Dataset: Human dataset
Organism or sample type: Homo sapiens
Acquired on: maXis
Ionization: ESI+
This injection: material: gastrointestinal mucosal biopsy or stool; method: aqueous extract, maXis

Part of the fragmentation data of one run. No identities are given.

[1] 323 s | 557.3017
112.0865 0.11 | 133.0858 0.13 | 144.0735 0.12 | 166.0890 0.14 | 169.1021 0.11 | 177.1131 0.18 | 232.1359 0.08 | 265.1626 0.08 | 312.1231 0.10 | 354.3058 0.09 | 376.6872 0.08 | 555.3008 0.39 | 555.6392 0.23 | 557.3057 1.00

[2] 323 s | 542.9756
124.0793 0.58 | 133.0871 0.64 | 144.0741 0.54 | 146.0935 0.28 | 155.1001 0.63 | 157.0826 0.31 | 177.1123 0.47 | 184.1115 0.28 | 240.1032 0.41 | 277.0945 0.31 | 438.2373 0.34 | 540.6230 0.59 | 540.9559 1.00 | 541.2862 0.36

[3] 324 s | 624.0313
477.9873 0.04 | 540.0048 0.11 | 622.0289 1.00

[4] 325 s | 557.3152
102.0665 0.54 | 124.0775 0.50 | 133.0852 0.92 | 144.0765 1.00 | 177.1122 0.71 | 189.0538 0.27 | 229.1245 0.29 | 305.1658 0.30 | 349.1831 0.29 | 391.2053 0.34 | 526.2663 0.33 | 538.9033 0.32 | 555.2897 0.90 | 555.6382 0.89

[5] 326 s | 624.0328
477.9886 0.04 | 540.0059 0.13 | 558.0136 0.05 | 622.0285 1.00

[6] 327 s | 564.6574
102.0665 0.79 | 111.0708 0.43 | 124.0820 0.43 | 133.0854 1.00 | 144.0793 0.45 | 146.0938 0.30 | 166.0908 0.21 | 175.0935 0.25 | 177.1112 0.73 | 188.1030 0.30 | 199.0916 0.23 | 380.6958 0.20 | 422.7492 0.19 | 551.2985 0.23

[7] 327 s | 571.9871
102.0683 0.22 | 124.0811 0.22 | 133.0844 0.36 | 144.0714 0.20 | 146.0924 0.18 | 164.0971 0.17 | 166.0901 0.24 | 177.1105 0.42 | 188.1041 0.23 | 221.1437 0.20 | 437.2517 0.21 | 569.9710 0.70 | 570.3156 0.39 | 571.9810 1.00

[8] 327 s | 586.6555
133.0843 0.16 | 144.0744 0.17 | 166.0875 0.10 | 175.0497 0.11 | 177.1093 0.23 | 188.1014 0.11 | 349.1775 0.09 | 409.1800 0.11 | 507.2700 0.13 | 558.0186 0.13 | 559.0257 0.12 | 584.6523 0.54 | 584.9822 0.36 | 586.6545 1.00

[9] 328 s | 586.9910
133.0853 0.34 | 144.0738 0.16 | 166.0908 0.12 | 177.1094 0.24 | 188.1031 0.15 | 199.0924 0.11 | 287.1435 0.12 | 395.2307 0.15 | 419.2278 0.12 | 558.0105 0.26 | 584.6527 0.21 | 584.9827 0.30 | 585.3241 0.14 | 586.9879 1.00

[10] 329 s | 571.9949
124.0773 0.30 | 129.0980 0.89 | 133.0845 1.00 | 134.0905 0.39 | 144.0773 0.49 | 166.0644 0.28 | 166.0879 0.45 | 177.1118 0.69 | 221.1427 0.42 | 238.1407 0.30 | 240.1212 0.29 | 303.1523 0.33 | 481.2552 0.30 | 569.3042 0.35

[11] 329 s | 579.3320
102.0670 0.52 | 111.0695 0.38 | 133.0856 1.00 | 144.0763 0.39 | 155.1029 0.24 | 166.0878 0.46 | 177.1109 0.66 | 188.1010 0.36 | 190.0923 0.17 | 221.1451 0.34 | 254.1283 0.24 | 259.0932 0.17 | 421.4937 0.17 | 551.2910 0.20

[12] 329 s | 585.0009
102.0665 0.41 | 124.0779 0.58 | 129.8631 0.19 | 133.0842 1.00 | 144.0765 0.73 | 160.0524 0.19 | 166.0912 0.28 | 177.1132 0.45 | 219.9841 0.20 | 221.1387 0.23 | 243.1204 0.20 | 394.2190 0.29 | 455.9765 0.19 | 557.9973 0.37

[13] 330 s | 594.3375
102.0688 0.37 | 133.0845 1.00 | 139.0345 0.24 | 144.0781 0.71 | 146.0908 0.15 | 159.0957 0.18 | 166.0896 0.71 | 174.0716 0.28 | 175.0880 0.16 | 177.1094 0.59 | 199.1290 0.23 | 358.6537 0.15 | 393.2128 0.28 | 577.6316 0.17

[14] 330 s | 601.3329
102.0657 0.12 | 111.0444 0.10 | 124.0842 0.10 | 133.0857 0.13 | 144.0770 0.32 | 166.0920 0.20 | 177.1108 0.32 | 188.1012 0.15 | 221.1365 0.12 | 331.1765 0.12 | 584.6489 0.10 | 599.3236 0.24 | 599.6591 0.19 | 601.3334 1.00

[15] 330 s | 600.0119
102.0671 0.42 | 124.0769 0.37 | 133.0852 0.97 | 137.0628 0.27 | 144.0765 0.43 | 155.0965 0.35 | 166.0868 0.43 | 177.1091 1.00 | 188.1095 0.59 | 240.1148 0.39 | 251.0803 0.23 | 255.7650 0.23 | 305.1534 0.30 | 444.4758 0.24

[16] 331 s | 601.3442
124.0803 0.56 | 133.0855 0.99 | 134.0895 0.49 | 144.0763 1.00 | 146.0923 0.35 | 166.0883 0.33 | 177.1115 0.51 | 221.1376 0.59 | 233.0698 0.31 | 331.1815 0.37 | 375.2044 0.33 | 541.6328 0.27 | 599.3302 0.79 | 599.6640 0.94

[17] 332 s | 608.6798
102.0643 0.69 | 117.0900 0.20 | 124.0817 0.25 | 133.0843 1.00 | 144.0774 0.29 | 146.0909 0.40 | 155.0996 0.44 | 177.1106 0.69 | 178.1109 0.21 | 210.1183 0.22 | 221.1360 0.22 | 232.1292 0.22 | 321.1242 0.29 | 391.1902 0.17

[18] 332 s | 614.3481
89.0617 0.25 | 102.0663 0.38 | 124.0805 0.45 | 133.0856 0.57 | 137.0474 0.27 | 144.0753 0.77 | 147.0921 0.22 | 152.0623 0.26 | 177.1112 1.00 | 188.1037 0.37 | 195.1165 0.24 | 200.1413 0.29 | 218.1001 0.25 | 319.2004 0.28

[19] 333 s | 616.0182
120.0754 0.25 | 124.0804 0.56 | 133.0868 1.00 | 146.0953 0.24 | 166.0885 0.21 | 177.1101 0.42 | 178.1108 0.20 | 188.1008 0.25 | 210.1127 0.24 | 221.1423 0.26 | 375.1960 0.21 | 481.2667 0.26 | 613.9986 0.56 | 614.3461 0.37

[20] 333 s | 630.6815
133.0859 0.20 | 137.0426 0.06 | 164.0680 0.06 | 166.0891 0.10 | 177.1096 0.10 | 186.1288 0.07 | 244.1734 0.09 | 313.1611 0.06 | 349.1773 0.06 | 540.6462 0.06 | 614.3085 0.07 | 628.6730 0.35 | 629.0166 0.16 | 630.6825 1.00

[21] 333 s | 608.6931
102.0667 0.21 | 124.0795 0.36 | 133.0844 1.00 | 152.0558 0.21 | 176.0675 0.16 | 177.1113 0.58 | 184.0602 0.16 | 188.1053 0.18 | 192.9539 0.16 | 221.1368 0.22 | 233.0683 0.16 | 265.1723 0.18 | 322.2708 0.17 | 556.7950 0.21

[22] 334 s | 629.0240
79.8770 0.36 | 124.0773 0.49 | 129.1004 0.93 | 144.0742 1.00 | 146.0976 0.45 | 166.0890 0.75 | 177.1129 0.44 | 188.0953 0.61 | 232.1298 0.45 | 237.1335 0.54 | 437.2296 0.46 | 525.2765 0.38 | 613.3344 0.62 | 615.3399 0.37

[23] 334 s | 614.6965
102.0647 0.77 | 124.0794 0.70 | 133.0856 1.00 | 144.0778 0.91 | 146.0876 0.66 | 155.0983 0.52 | 166.0880 0.69 | 168.1068 0.57 | 177.1134 0.77 | 210.1218 0.46 | 219.1229 0.44 | 321.1194 0.43 | 388.9999 0.44 | 599.3508 0.41

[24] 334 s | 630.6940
102.0671 0.47 | 110.0719 0.26 | 124.0814 0.55 | 133.0853 1.00 | 144.0760 0.48 | 163.0246 0.26 | 166.0887 0.44 | 177.1102 0.52 | 221.1358 0.33 | 277.0960 0.36 | 437.2358 0.25 | 622.0436 0.28 | 628.6679 0.68 | 629.0090 0.29

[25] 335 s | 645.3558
133.0836 0.07 | 144.0768 0.10 | 166.0871 0.16 | 177.1134 0.10 | 188.0972 0.09 | 210.1204 0.10 | 254.1452 0.10 | 419.2249 0.07 | 493.2480 0.09 | 508.2692 0.07 | 603.0391 0.08 | 643.3541 0.21 | 643.6861 0.19 | 645.3565 1.00

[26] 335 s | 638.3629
102.0680 0.17 | 133.0845 1.00 | 144.0761 0.37 | 146.0944 0.42 | 166.0903 0.50 | 177.1106 0.87 | 188.1000 0.25 | 265.1636 0.18 | 277.0989 0.25 | 310.2028 0.19 | 463.2602 0.19 | 471.2353 0.22 | 479.2370 0.19 | 602.0173 0.48

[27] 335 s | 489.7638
133.0847 0.79 | 166.0854 0.65 | 177.1087 0.78 | 199.0907 0.55 | 233.0709 0.61 | 234.0649 0.68 | 240.1102 0.61 | 277.0971 0.75 | 328.1641 0.65 | 437.1798 0.53 | 437.2191 0.60 | 438.2190 0.55 | 488.2521 0.59 | 489.7614 1.00

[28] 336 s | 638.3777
102.0660 0.42 | 120.0821 0.16 | 124.0794 0.42 | 133.0849 1.00 | 144.0759 0.15 | 146.0912 0.30 | 155.0984 0.20 | 159.0834 0.18 | 166.0889 0.32 | 168.1087 0.17 | 177.1115 0.54 | 188.1043 0.29 | 295.1953 0.15 | 602.0222 0.32

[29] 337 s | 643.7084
111.0695 0.32 | 124.0784 0.54 | 133.0851 1.00 | 144.0769 0.57 | 146.0920 0.31 | 152.0573 0.32 | 166.0869 0.47 | 177.1110 0.77 | 182.0569 0.58 | 188.1026 0.37 | 190.1142 0.48 | 455.9719 0.34 | 622.0260 0.35 | 632.3203 0.32

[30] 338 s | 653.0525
102.0657 0.20 | 117.0912 0.18 | 120.0783 0.28 | 124.0793 0.53 | 133.0860 1.00 | 144.0766 0.22 | 146.0957 0.24 | 155.1232 0.16 | 166.0863 0.24 | 175.0986 0.17 | 177.1120 0.48 | 188.1034 0.32 | 210.1142 0.18 | 419.2213 0.16

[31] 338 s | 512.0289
111.0429 0.38 | 133.0835 0.99 | 139.0338 0.56 | 140.0354 0.30 | 166.0916 0.44 | 177.1102 0.68 | 183.0562 0.43 | 218.0976 0.42 | 221.1387 0.42 | 233.0712 0.46 | 277.0919 0.31 | 435.2222 0.31 | 510.5168 1.00 | 512.0292 0.44

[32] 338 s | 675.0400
110.0734 0.08 | 133.0880 0.15 | 144.0750 0.09 | 166.0887 0.10 | 177.1136 0.12 | 188.1031 0.08 | 221.1350 0.09 | 375.2041 0.08 | 453.9411 0.08 | 672.6983 0.21 | 673.0423 0.18 | 673.3610 0.12 | 673.3881 0.10 | 675.0406 1.00

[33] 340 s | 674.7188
102.0660 0.40 | 124.0814 0.38 | 133.0860 0.76 | 155.0962 0.49 | 165.0784 0.36 | 166.0879 0.44 | 177.1126 1.00 | 178.1149 0.55 | 188.1010 0.95 | 221.1352 0.38 | 438.2443 0.43 | 602.0219 0.40 | 673.0427 0.55 | 673.1668 0.42

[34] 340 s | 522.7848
100.9923 0.36 | 133.0862 0.43 | 144.0769 0.89 | 174.0655 0.46 | 177.1086 0.57 | 188.1000 0.44 | 189.0402 0.40 | 233.0705 0.57 | 251.0786 0.37 | 254.1379 0.37 | 277.0944 0.38 | 425.7252 0.40 | 521.2811 1.00 | 522.7784 0.50

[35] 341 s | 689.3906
131.0725 0.26 | 133.0845 0.65 | 144.0761 0.25 | 146.0920 0.21 | 166.0908 0.27 | 177.1114 0.55 | 477.9833 0.19 | 539.9985 0.27 | 582.0431 0.18 | 602.0292 0.36 | 622.0300 0.22 | 649.9755 0.20 | 687.3801 0.37 | 689.3804 1.00

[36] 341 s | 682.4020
102.0668 0.16 | 111.0423 0.16 | 124.0953 0.18 | 129.1013 0.20 | 133.0881 0.55 | 144.0786 0.19 | 146.0915 0.32 | 177.1133 0.85 | 188.0979 0.24 | 199.1243 0.20 | 221.1404 0.31 | 622.0264 1.00 | 623.0208 0.22 | 623.0305 0.17

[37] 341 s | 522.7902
102.0643 0.26 | 130.0492 0.21 | 133.0854 1.00 | 134.0871 0.21 | 144.0763 0.44 | 160.0449 0.21 | 166.0888 0.29 | 177.1137 0.93 | 221.1357 0.22 | 233.0668 0.30 | 254.1419 0.33 | 481.2581 0.32 | 482.2655 0.25 | 521.2701 0.25

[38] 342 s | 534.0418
133.0866 0.60 | 144.0750 1.00 | 152.0597 0.28 | 161.0432 0.35 | 166.0905 0.57 | 174.0735 0.31 | 177.1113 0.70 | 221.1366 0.37 | 233.0724 0.34 | 393.2017 0.31 | 437.2276 0.29 | 532.2916 0.34 | 532.5308 0.49 | 534.0413 0.82

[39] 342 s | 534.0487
102.0678 0.27 | 133.0861 1.00 | 144.0764 0.58 | 166.0909 0.34 | 168.1068 0.25 | 174.0707 0.30 | 175.0825 0.29 | 177.1121 0.48 | 189.0391 0.29 | 196.0844 0.63 | 205.0742 0.33 | 277.0994 0.31 | 532.2896 0.47 | 532.5178 0.29

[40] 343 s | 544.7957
102.0705 0.54 | 124.0791 0.38 | 133.0867 0.81 | 144.0747 0.50 | 174.0715 0.36 | 177.1093 0.86 | 188.1019 0.73 | 199.0984 0.37 | 240.1080 0.42 | 277.1075 0.36 | 419.2188 0.48 | 525.2802 0.36 | 543.2937 1.00 | 544.7983 0.86

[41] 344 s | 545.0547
124.0811 0.45 | 131.0608 0.31 | 133.0850 0.98 | 144.0763 1.00 | 146.0905 0.33 | 153.0801 0.31 | 177.1108 0.43 | 181.0848 0.29 | 188.1036 0.34 | 221.1391 0.58 | 249.1206 0.30 | 525.2932 0.29 | 543.2946 0.35 | 545.0531 0.51

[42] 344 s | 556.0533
133.0849 0.50 | 139.0313 0.70 | 145.0151 0.51 | 161.0450 0.43 | 166.0900 0.94 | 174.0668 0.49 | 177.1125 1.00 | 188.1023 0.46 | 221.1367 0.49 | 240.1140 0.43 | 525.2823 0.45 | 554.2991 0.81 | 554.5516 0.57 | 556.0590 0.74

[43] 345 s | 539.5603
102.0643 0.20 | 133.0845 1.00 | 135.0695 0.22 | 144.0755 0.26 | 166.0902 0.30 | 177.1116 0.42 | 221.1332 0.32 | 277.0310 0.17 | 277.0900 0.19 | 305.1564 0.17 | 393.1959 0.19 | 512.6249 0.18 | 523.2642 0.17 | 525.2875 0.18

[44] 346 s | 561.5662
102.0662 0.39 | 117.0891 0.21 | 133.0867 1.00 | 137.0624 0.22 | 144.0755 0.39 | 146.0950 0.38 | 166.0882 0.30 | 177.1102 0.57 | 205.0701 0.23 | 207.0581 0.21 | 221.1349 0.25 | 437.2285 0.27 | 525.2849 0.21 | 529.3063 0.23

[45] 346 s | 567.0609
102.0684 0.39 | 124.0818 0.28 | 133.0847 0.55 | 139.0537 0.28 | 144.0741 1.00 | 152.0610 0.25 | 161.0660 0.30 | 166.0905 0.51 | 177.1108 0.44 | 189.0436 0.24 | 277.0989 0.25 | 481.2631 0.27 | 565.2960 0.24 | 567.0627 0.59

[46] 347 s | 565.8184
102.0681 0.31 | 133.0854 1.00 | 144.0773 0.54 | 166.0886 0.35 | 168.1071 0.42 | 177.1112 0.94 | 188.1024 0.37 | 189.0439 0.25 | 221.1387 0.41 | 232.1380 0.36 | 277.0957 0.23 | 437.2318 0.25 | 469.7270 0.24 | 481.2552 0.23

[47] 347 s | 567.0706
102.0663 0.35 | 124.0775 0.51 | 131.0592 0.35 | 133.0854 0.95 | 144.0782 0.47 | 146.0919 0.38 | 161.0437 0.34 | 166.0865 0.36 | 168.1049 0.35 | 177.1094 1.00 | 188.1005 0.68 | 437.2368 0.31 | 551.2956 0.34 | 565.5657 0.47

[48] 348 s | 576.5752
102.0667 0.39 | 133.0864 1.00 | 144.0763 0.90 | 146.0937 0.37 | 152.0585 0.36 | 166.0886 0.38 | 177.1110 0.97 | 190.1198 0.42 | 207.0587 0.37 | 210.1148 0.34 | 328.6583 0.35 | 349.1707 0.47 | 358.1626 0.43 | 393.2055 0.35

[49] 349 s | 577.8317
102.0670 0.55 | 117.0898 0.23 | 124.0796 0.55 | 133.0851 1.00 | 134.0890 0.17 | 144.0771 0.32 | 146.0934 0.35 | 155.0954 0.23 | 166.0893 0.40 | 168.1064 0.26 | 177.1116 0.71 | 195.0608 0.18 | 525.3044 0.22 | 576.2823 0.18

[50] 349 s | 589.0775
131.0556 0.30 | 133.0863 0.83 | 134.0900 0.31 | 144.0772 1.00 | 146.0909 0.49 | 166.0881 0.34 | 177.1110 0.66 | 188.0995 0.44 | 210.1154 0.54 | 221.1384 0.35 | 254.1385 0.54 | 569.3133 0.35 | 587.5720 0.42 | 589.0748 0.60

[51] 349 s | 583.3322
102.0653 0.47 | 124.0807 0.42 | 133.0850 0.75 | 144.0773 0.69 | 166.0900 0.30 | 175.0889 0.29 | 177.1140 1.00 | 188.1056 0.26 | 190.1231 0.29 | 196.0862 0.27 | 210.1117 0.26 | 240.1106 0.41 | 277.0985 0.28 | 558.0219 0.32

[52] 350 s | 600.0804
131.0724 0.26 | 133.0847 0.85 | 137.0630 0.25 | 144.0757 0.60 | 146.0943 0.23 | 166.0885 0.61 | 174.0715 0.24 | 175.0863 0.25 | 177.1121 0.37 | 188.1016 0.23 | 254.1378 0.24 | 598.3326 0.73 | 598.5733 0.53 | 600.0822 1.00

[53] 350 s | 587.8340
102.0673 0.51 | 124.0795 0.38 | 133.0864 1.00 | 139.0332 0.26 | 144.0768 0.38 | 155.0941 0.34 | 166.0898 0.57 | 177.1112 0.40 | 199.0896 0.23 | 221.1414 0.23 | 233.0600 0.25 | 558.0119 0.47 | 586.0512 0.25 | 587.8361 0.36

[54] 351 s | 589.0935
102.0655 0.45 | 124.0803 0.35 | 133.0856 1.00 | 144.0760 0.41 | 146.0939 0.49 | 166.0891 0.19 | 177.1116 0.57 | 179.1229 0.17 | 188.1086 0.20 | 221.1333 0.19 | 482.2708 0.17 | 493.2657 0.16 | 558.0249 0.18 | 587.3144 0.26

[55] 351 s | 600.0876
102.0673 0.40 | 124.0793 0.25 | 133.0854 1.00 | 134.0876 0.21 | 144.0760 0.62 | 146.0927 0.16 | 152.0594 0.21 | 166.0886 0.28 | 177.1112 0.52 | 221.1365 0.22 | 277.0930 0.16 | 598.3296 0.19 | 598.5649 0.16 | 600.0789 0.46

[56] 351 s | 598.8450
102.0666 1.00 | 124.0814 0.35 | 131.0643 0.28 | 133.0856 0.95 | 144.0765 0.22 | 146.0935 0.43 | 155.0994 0.40 | 166.0892 0.57 | 168.1030 0.20 | 175.0981 0.18 | 177.1127 0.65 | 210.1171 0.20 | 221.1420 0.30 | 481.2605 0.25

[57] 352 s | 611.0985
102.0683 0.44 | 124.0791 0.48 | 133.0852 1.00 | 134.0896 0.20 | 144.0761 0.41 | 146.0933 0.45 | 155.0970 0.27 | 166.0903 0.19 | 175.0951 0.23 | 177.1107 0.51 | 210.1176 0.21 | 221.1362 0.25 | 232.1286 0.24 | 609.5845 0.20

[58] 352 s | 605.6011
102.0671 0.54 | 124.0814 0.30 | 133.0840 0.66 | 144.0771 0.52 | 146.0926 0.20 | 166.0871 0.37 | 177.1113 1.00 | 191.7682 0.20 | 196.0938 0.25 | 210.1130 0.33 | 232.1217 0.23 | 233.0719 0.23 | 284.1365 0.21 | 393.2091 0.21

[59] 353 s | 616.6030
102.0668 0.28 | 124.0825 0.24 | 133.0859 1.00 | 144.0780 0.67 | 146.0921 0.22 | 155.0978 0.21 | 166.0890 0.40 | 177.1129 0.68 | 188.1015 0.23 | 233.0700 0.19 | 393.2079 0.19 | 437.2290 0.24 | 463.2440 0.19 | 613.3417 0.23

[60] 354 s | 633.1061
102.0657 0.22 | 124.0808 0.33 | 133.0862 1.00 | 144.0771 0.42 | 146.0933 0.20 | 155.0990 0.22 | 166.0910 0.42 | 177.1118 0.67 | 178.1150 0.19 | 188.1024 0.19 | 210.1152 0.41 | 221.1404 0.30 | 631.5836 0.24 | 633.1010 0.78

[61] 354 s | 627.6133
102.0661 0.31 | 131.0711 0.16 | 133.0859 1.00 | 134.0885 0.17 | 139.0367 0.18 | 144.0751 0.56 | 146.0930 0.17 | 155.0978 0.52 | 166.0890 0.78 | 177.1124 0.68 | 178.1166 0.23 | 188.1035 0.26 | 221.1369 0.18 | 625.0262 0.19

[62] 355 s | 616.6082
102.0650 0.61 | 120.0485 0.20 | 124.0776 0.29 | 133.0856 0.55 | 144.0782 0.70 | 155.0976 0.30 | 166.0887 0.42 | 174.0733 0.23 | 177.1124 1.00 | 188.1045 0.32 | 190.1143 0.23 | 210.1193 0.22 | 221.1382 0.29 | 393.2137 0.22

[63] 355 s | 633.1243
102.0667 0.36 | 117.0906 0.10 | 124.0796 0.47 | 133.0859 1.00 | 144.0771 0.20 | 146.0928 0.31 | 155.0968 0.27 | 166.0921 0.22 | 174.0708 0.12 | 177.1109 0.57 | 178.1173 0.12 | 188.1005 0.13 | 221.1356 0.23 | 435.2175 0.09

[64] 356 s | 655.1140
102.0675 0.25 | 133.0843 0.72 | 144.0771 0.41 | 146.0930 0.27 | 161.0445 0.16 | 166.0894 0.46 | 177.1110 0.50 | 188.1010 0.26 | 210.1167 0.17 | 221.1390 0.24 | 243.1152 0.16 | 653.3557 0.20 | 653.6077 0.16 | 655.1147 1.00

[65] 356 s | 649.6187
102.0669 0.17 | 124.0800 0.24 | 133.0850 1.00 | 144.0761 0.45 | 146.0928 0.18 | 155.0993 0.13 | 166.0896 0.24 | 168.1035 0.11 | 177.1112 0.38 | 188.1019 0.18 | 210.1149 0.23 | 221.1368 0.14 | 243.1218 0.11 | 569.3151 0.11

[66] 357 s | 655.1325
102.0670 0.45 | 113.0601 0.12 | 117.0919 0.12 | 124.0813 0.19 | 133.0853 1.00 | 144.0763 0.24 | 146.0935 0.40 | 155.0972 0.22 | 166.0886 0.20 | 177.1131 0.75 | 178.1145 0.09 | 188.1037 0.10 | 210.1174 0.10 | 221.1392 0.18

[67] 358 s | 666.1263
102.0672 0.27 | 124.0783 0.29 | 133.0857 1.00 | 144.0761 0.23 | 146.0931 0.36 | 155.0973 0.20 | 166.0893 0.25 | 168.1041 0.17 | 177.1119 0.59 | 188.1038 0.18 | 199.1228 0.13 | 221.1394 0.13 | 622.0229 0.15 | 666.1208 0.65

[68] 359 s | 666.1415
102.0665 0.33 | 124.0791 0.39 | 131.0644 0.12 | 133.0847 1.00 | 134.0890 0.09 | 144.0769 0.27 | 146.0930 0.41 | 155.0988 0.26 | 166.0887 0.21 | 177.1117 0.51 | 188.1024 0.18 | 221.1376 0.19 | 664.3834 0.09 | 664.6226 0.13

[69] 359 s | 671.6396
102.0663 0.43 | 124.0804 0.47 | 133.0852 1.00 | 134.0893 0.17 | 137.0653 0.17 | 144.0764 0.58 | 146.0912 0.56 | 155.0975 0.17 | 166.0892 0.75 | 177.1121 0.80 | 188.1023 0.31 | 210.1166 0.21 | 221.1397 0.22 | 375.1958 0.17

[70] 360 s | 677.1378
102.0670 0.24 | 124.0798 0.24 | 133.0857 1.00 | 144.0756 0.31 | 146.0919 0.31 | 155.0985 0.19 | 166.0902 0.16 | 168.1059 0.13 | 174.0725 0.09 | 177.1111 0.58 | 188.1030 0.13 | 210.1154 0.09 | 675.3702 0.08 | 675.6269 0.15

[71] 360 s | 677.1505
102.0671 0.44 | 117.0907 0.13 | 124.0799 0.44 | 133.0860 1.00 | 144.0748 0.30 | 146.0940 0.37 | 155.0986 0.19 | 166.0892 0.23 | 168.1036 0.17 | 174.0744 0.14 | 177.1114 0.65 | 188.1033 0.20 | 221.1378 0.12 | 675.6251 0.16

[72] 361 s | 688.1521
102.0674 0.56 | 124.0800 0.46 | 131.0671 0.13 | 133.0856 1.00 | 134.0886 0.12 | 144.0768 0.38 | 146.0935 0.26 | 155.0988 0.20 | 166.0882 0.24 | 168.1054 0.12 | 175.0954 0.11 | 177.1112 0.63 | 210.1159 0.12 | 221.1361 0.27

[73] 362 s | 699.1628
102.0661 0.30 | 124.0797 0.38 | 133.0854 1.00 | 144.0764 0.30 | 146.0923 0.29 | 155.0994 0.18 | 166.0905 0.23 | 168.1059 0.10 | 175.0937 0.17 | 177.1117 0.67 | 188.1031 0.13 | 210.1164 0.12 | 221.1354 0.16 | 232.1325 0.10

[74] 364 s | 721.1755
102.0672 0.61 | 124.0797 0.44 | 133.0860 1.00 | 144.0762 0.38 | 146.0928 0.33 | 155.0988 0.29 | 166.0870 0.21 | 168.1064 0.19 | 177.1110 0.72 | 188.1040 0.18 | 210.1166 0.16 | 221.1376 0.24 | 232.1279 0.15 | 719.6487 0.15

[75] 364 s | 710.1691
102.0666 0.35 | 124.0795 0.46 | 133.0863 1.00 | 144.0759 0.18 | 146.0939 0.29 | 155.0989 0.11 | 166.0885 0.36 | 168.1057 0.12 | 177.1118 0.48 | 188.1038 0.23 | 210.1157 0.19 | 221.1379 0.14 | 232.1271 0.11 | 708.6477 0.12

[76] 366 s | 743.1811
102.0667 0.46 | 124.0800 0.34 | 133.0857 1.00 | 144.0754 0.23 | 146.0931 0.25 | 155.0983 0.16 | 166.0890 0.21 | 168.1056 0.09 | 177.1113 0.65 | 188.1039 0.23 | 210.1155 0.14 | 221.1363 0.12 | 375.1936 0.11 | 741.6570 0.11

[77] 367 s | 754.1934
102.0673 0.36 | 124.0794 0.46 | 133.0858 1.00 | 134.0883 0.12 | 144.0758 0.36 | 146.0934 0.39 | 155.0974 0.31 | 166.0891 0.30 | 175.0949 0.14 | 177.1124 0.83 | 188.1020 0.41 | 221.1382 0.21 | 752.4061 0.13 | 752.6737 0.14

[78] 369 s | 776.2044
102.0660 0.39 | 124.0800 0.58 | 131.0663 0.13 | 133.0858 1.00 | 144.0766 0.43 | 146.0934 0.38 | 155.0981 0.35 | 166.0907 0.39 | 168.1053 0.15 | 177.1124 0.72 | 188.1012 0.25 | 199.1234 0.17 | 221.1374 0.27 | 774.6816 0.13

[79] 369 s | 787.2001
102.0668 0.31 | 124.0803 0.24 | 133.0856 1.00 | 144.0764 0.30 | 146.0931 0.32 | 155.0988 0.19 | 166.0888 0.35 | 168.1066 0.13 | 175.0944 0.14 | 177.1115 0.54 | 188.1025 0.23 | 221.1372 0.14 | 232.1286 0.14 | 787.1919 0.75

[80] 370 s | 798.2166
102.0676 0.31 | 124.0804 0.39 | 133.0857 1.00 | 144.0759 0.15 | 146.0931 0.32 | 155.0986 0.16 | 166.0903 0.18 | 168.1063 0.15 | 177.1128 0.69 | 188.1029 0.16 | 210.1155 0.15 | 221.1365 0.15 | 232.1281 0.13 | 796.6913 0.10

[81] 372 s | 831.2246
102.0664 0.31 | 124.0804 0.36 | 131.0683 0.13 | 133.0853 1.00 | 144.0765 0.31 | 146.0931 0.36 | 155.0987 0.23 | 166.0892 0.30 | 177.1114 0.71 | 188.1032 0.23 | 210.1143 0.13 | 221.1373 0.31 | 829.7094 0.15 | 831.2183 0.79

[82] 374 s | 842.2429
102.0661 0.32 | 124.0808 0.33 | 133.0862 1.00 | 144.0757 0.28 | 146.0932 0.30 | 155.1003 0.14 | 166.0878 0.34 | 168.1051 0.13 | 177.1116 0.67 | 188.1016 0.18 | 210.1171 0.16 | 221.1398 0.28 | 232.1274 0.13 | 840.7169 0.13

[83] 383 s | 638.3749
102.0670 0.39 | 124.0800 0.42 | 133.0859 1.00 | 144.0762 0.32 | 146.0926 0.23 | 155.0975 0.15 | 166.0898 0.23 | 168.1063 0.14 | 177.1112 0.66 | 188.1024 0.19 | 221.1380 0.15 | 232.1285 0.10 | 481.2594 0.11 | 569.3109 0.10

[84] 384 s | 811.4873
117.0904 0.26 | 124.0801 0.50 | 133.0845 1.00 | 144.0768 0.68 | 146.0929 0.29 | 166.0894 0.43 | 177.1116 0.76 | 188.1027 0.37 | 210.1163 0.28 | 221.1388 0.33 | 232.1277 0.28 | 331.1728 0.26 | 809.2095 0.32 | 809.4586 0.26

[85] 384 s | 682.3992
102.0670 0.56 | 124.0800 0.42 | 131.0585 0.19 | 133.0857 1.00 | 144.0766 0.47 | 146.0934 0.43 | 155.0982 0.17 | 166.0888 0.54 | 168.1034 0.16 | 177.1107 0.88 | 188.1035 0.24 | 210.1161 0.18 | 221.1374 0.24 | 622.0304 0.15

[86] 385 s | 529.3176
102.0665 1.00 | 124.0800 0.61 | 133.0860 0.96 | 137.0613 0.27 | 144.0761 0.60 | 146.0924 0.59 | 152.0589 0.26 | 166.0871 0.33 | 174.0717 0.42 | 175.0829 0.28 | 177.1116 0.68 | 189.0424 0.36 | 196.0845 0.37 | 233.0704 0.38

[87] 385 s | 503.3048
124.0784 0.45 | 133.0858 0.65 | 139.0306 0.62 | 144.0768 0.32 | 146.0929 0.43 | 152.0600 0.37 | 163.0248 0.37 | 174.0728 1.00 | 177.1129 0.61 | 189.0430 0.51 | 196.0843 0.53 | 233.0685 0.44 | 277.0939 0.46 | 350.1786 0.33

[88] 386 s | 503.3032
102.0673 0.70 | 133.0862 0.82 | 137.0632 0.31 | 143.0673 0.26 | 152.0592 0.27 | 174.0738 0.41 | 175.0845 0.27 | 177.1129 1.00 | 188.1019 0.28 | 233.0701 0.32 | 240.1091 0.27 | 251.0781 0.25 | 277.0940 0.32 | 481.2558 0.25

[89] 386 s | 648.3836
102.0671 0.40 | 124.0797 0.43 | 131.0633 0.12 | 133.0859 1.00 | 144.0766 0.25 | 146.0923 0.31 | 155.0986 0.16 | 166.0894 0.23 | 175.0863 0.16 | 177.1119 0.57 | 188.1003 0.17 | 205.0760 0.12 | 210.1166 0.13 | 232.1279 0.12

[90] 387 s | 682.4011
102.0666 0.48 | 124.0801 0.42 | 133.0854 1.00 | 134.0875 0.18 | 144.0769 0.39 | 146.0925 0.45 | 166.0884 0.45 | 168.1062 0.19 | 177.1119 0.72 | 188.1027 0.26 | 210.1137 0.16 | 221.1378 0.19 | 249.1154 0.13 | 254.1428 0.16

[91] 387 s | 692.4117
102.0673 0.49 | 124.0794 0.19 | 133.0849 1.00 | 134.0898 0.18 | 144.0760 0.26 | 146.0945 0.15 | 155.0994 0.15 | 166.0894 0.36 | 168.1045 0.15 | 174.0720 0.13 | 177.1114 0.53 | 178.1135 0.13 | 188.1034 0.17 | 221.1364 0.17
